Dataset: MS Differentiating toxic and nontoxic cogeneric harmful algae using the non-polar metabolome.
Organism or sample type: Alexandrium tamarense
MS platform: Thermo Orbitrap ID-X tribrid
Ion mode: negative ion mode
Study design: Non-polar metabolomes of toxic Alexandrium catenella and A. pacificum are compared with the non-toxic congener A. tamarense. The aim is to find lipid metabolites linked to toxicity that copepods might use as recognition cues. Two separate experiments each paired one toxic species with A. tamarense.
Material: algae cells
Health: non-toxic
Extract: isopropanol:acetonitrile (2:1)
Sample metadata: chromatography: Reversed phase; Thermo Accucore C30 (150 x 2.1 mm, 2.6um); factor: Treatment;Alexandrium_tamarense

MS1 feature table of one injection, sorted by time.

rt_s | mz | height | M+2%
146 | 701.429 | 2.0e5 | -
146 | 685.407 | 2.0e5 | -
146 | 883.510 | 1.9e5 | -
146 | 635.506 | 1.8e5 | -
146 | 896.548 | 1.6e5 | -
146 | 1053.520 | 1.5e5 | -
146 | 872.555 | 1.5e5 | -
146 | 871.554 | 1.5e5 | -
146 | 782.542 | 1.5e5 | -
146 | 609.400 | 1.5e5 | -
146 | 689.402 | 1.4e5 | -
146 | 1008.606 | 1.3e5 | -
146 | 1018.647 | 1.2e5 | -
146 | 864.521 | 1.2e5 | -
146 | 985.565 | 1.2e5 | -
146 | 405.017 | 1.2e5 | -
146 | 393.301 | 1.2e5 | -
146 | 722.464 | 1.2e5 | -
146 | 681.401 | 5.6e5 | -
146 | 748.485 | 3.6e5 | -
146 | 471.333 | 3.5e5 | 50
146 | 834.514 | 3.0e5 | -
146 | 542.363 | 2.9e5 | -
146 | 883.554 | 2.8e5 | -
146 | 665.406 | 2.6e5 | -
146 | 339.254 | 2.0e5 | -
146 | 973.517 | 1.8e5 | -
146 | 325.275 | 1.8e5 | -
146 | 768.445 | 1.4e5 | -
146 | 805.490 | 1.4e5 | -
146 | 801.492 | 1.3e5 | -
146 | 981.177 | 1.3e5 | -
146 | 524.360 | 1.2e5 | -
147 | 883.590 | 4.3e5 | -
147 | 429.267 | 3.6e5 | -
147 | 734.394 | 2.5e5 | -
147 | 744.423 | 2.5e5 | -
147 | 831.491 | 2.2e5 | -
147 | 849.501 | 2.2e5 | -
147 | 730.475 | 2.1e5 | -
